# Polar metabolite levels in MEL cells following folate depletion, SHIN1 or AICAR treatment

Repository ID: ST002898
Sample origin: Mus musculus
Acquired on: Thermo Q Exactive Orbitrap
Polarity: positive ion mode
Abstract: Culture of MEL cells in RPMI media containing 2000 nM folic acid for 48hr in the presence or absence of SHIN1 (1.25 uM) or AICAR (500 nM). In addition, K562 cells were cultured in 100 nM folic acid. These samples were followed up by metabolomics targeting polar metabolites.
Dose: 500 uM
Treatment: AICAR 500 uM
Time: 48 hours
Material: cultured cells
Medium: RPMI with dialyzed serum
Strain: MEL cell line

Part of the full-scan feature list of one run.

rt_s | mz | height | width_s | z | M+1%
131 | 312.071 | 2.8e5 | 7 | - | -
132 | 193.144 | 1.7e6 | 7 | - | -
132 | 271.092 | 1.6e6 | 11 | 1 | 5
132 | 775.640 | 1.5e6 | 63 | - | -
132 | 256.082 | 1.5e6 | 7 | - | -
132 | 213.124 | 1.4e6 | 10 | - | -
132 | 508.130 | 1.3e6 | 7 | 1 | 25
132 | 240.050 | 9.7e5 | 6 | - | -
132 | 168.029 | 7.1e5 | 9 | - | -
132 | 450.322 | 6.7e5 | 7 | 1 | 14
132 | 275.087 | 5.7e5 | 10 | - | -
132 | 272.259 | 4.9e5 | 14 | - | -
132 | 253.082 | 4.2e5 | 6 | - | -
132 | 390.103 | 3.8e5 | 9 | - | -
132 | 517.100 | 3.7e5 | 9 | - | -
132 | 302.305 | 3.2e5 | 29 | - | -
132 | 414.300 | 2.9e5 | 9 | - | -
132 | 468.116 | 2.6e5 | 4 | - | -
132 | 491.103 | 1.5e6 | 7 | 1 | 24
132 | 271.202 | 4.9e5 | 9 | - | -
133 | 160.061 | 2.4e6 | 9 | - | -
133 | 232.045 | 2.3e6 | 6 | - | -
133 | 114.055 | 1.9e6 | 11 | - | -
133 | 135.102 | 1.5e6 | 6 | - | -
133 | 169.097 | 1.3e6 | 9 | - | -
133 | 239.175 | 1.2e6 | 10 | - | -
133 | 264.071 | 1.1e6 | 6 | - | -
133 | 132.066 | 1.1e6 | 7 | - | -
133 | 144.066 | 1.1e6 | 10 | - | -
133 | 226.071 | 1.1e6 | 7 | - | -
133 | 253.103 | 1.0e6 | 9 | - | -
133 | 241.191 | 9.5e5 | 10 | - | -
133 | 181.061 | 7.7e5 | 10 | - | -
133 | 314.098 | 7.6e5 | 9 | - | -
133 | 327.201 | 6.3e5 | 6 | - | -
133 | 273.254 | 6.2e5 | 7 | - | -
133 | 138.055 | 5.5e5 | 6 | - | -
133 | 285.060 | 5.3e5 | 7 | - | -
133 | 291.071 | 5.1e5 | 7 | - | -
133 | 383.130 | 5.0e5 | 4 | - | -
133 | 315.264 | 4.8e5 | 6 | - | -
133 | 329.098 | 4.4e5 | 13 | - | -
133 | 534.127 | 4.2e5 | 7 | - | -
133 | 313.103 | 4.1e5 | 11 | - | -
133 | 339.140 | 4.1e5 | 4 | - | -
133 | 286.054 | 3.9e5 | 6 | - | -
133 | 157.061 | 3.9e5 | 6 | - | -
133 | 252.144 | 3.4e5 | 4 | - | -
133 | 284.076 | 3.2e5 | 4 | - | -
133 | 296.088 | 2.9e5 | 9 | - | -
133 | 278.123 | 2.8e5 | 4 | - | -
134 | 281.134 | 1.1e6 | 7 | - | -
134 | 340.124 | 3.4e5 | 10 | - | -
135 | 283.175 | 2.0e6 | 6 | 1 | 18
135 | 156.066 | 1.4e6 | 9 | - | -
135 | 237.160 | 1.4e6 | 7 | - | -
135 | 102.055 | 1.3e6 | 24 | - | -
135 | 266.123 | 1.1e6 | 7 | - | -
135 | 430.098 | 1.0e6 | 6 | 1 | 11
135 | 118.050 | 9.3e5 | 13 | - | -
135 | 317.098 | 8.9e5 | 16 | - | -
135 | 161.045 | 8.4e5 | 24 | - | -
135 | 274.032 | 6.9e5 | 6 | - | -
135 | 212.165 | 6.8e5 | 7 | - | -
135 | 304.066 | 6.5e5 | 7 | - | -
135 | 252.207 | 6.2e5 | 6 | - | -
135 | 493.128 | 5.5e5 | 6 | - | -
135 | 320.098 | 5.4e5 | 22 | - | -
135 | 304.103 | 5.3e5 | 19 | - | -
135 | 440.120 | 5.0e5 | 7 | - | -
135 | 70.029 | 4.9e5 | 6 | - | -
135 | 346.125 | 4.0e5 | 11 | - | -
135 | 359.108 | 3.8e5 | 10 | - | -
135 | 267.098 | 3.7e5 | 6 | - | -
135 | 365.083 | 3.6e5 | 6 | - | -
135 | 282.109 | 3.6e5 | 7 | - | -
135 | 285.072 | 3.6e5 | 19 | - | -
135 | 296.170 | 3.6e5 | 4 | - | -
135 | 269.113 | 3.6e5 | 7 | - | -
135 | 384.223 | 3.6e5 | 4 | - | -
135 | 263.124 | 3.4e5 | 4 | - | -
135 | 373.124 | 3.3e5 | 4 | - | -
135 | 277.092 | 3.2e5 | 4 | - | -
135 | 263.114 | 3.2e5 | 4 | - | -
135 | 470.131 | 3.1e5 | 6 | - | -
135 | 352.124 | 3.1e5 | 6 | - | -
135 | 312.119 | 3.0e5 | 6 | - | -
135 | 326.108 | 3.0e5 | 6 | - | -
135 | 352.088 | 2.9e5 | 3 | - | -
135 | 287.124 | 2.8e5 | 6 | - | -
135 | 367.098 | 2.8e5 | 3 | - | -
135 | 319.113 | 1.3e6 | 9 | 1 | 9
135 | 301.103 | 1.2e6 | 10 | 1 | 7
135 | 269.150 | 1.1e6 | 5 | - | -
135 | 272.124 | 9.8e5 | 6 | - | -
135 | 303.082 | 8.0e5 | 9 | - | -
135 | 255.098 | 7.4e5 | 7 | - | -
135 | 490.286 | 5.7e5 | 5 | - | -
135 | 254.113 | 4.6e5 | 11 | - | -
135 | 327.081 | 4.1e5 | 6 | - | -
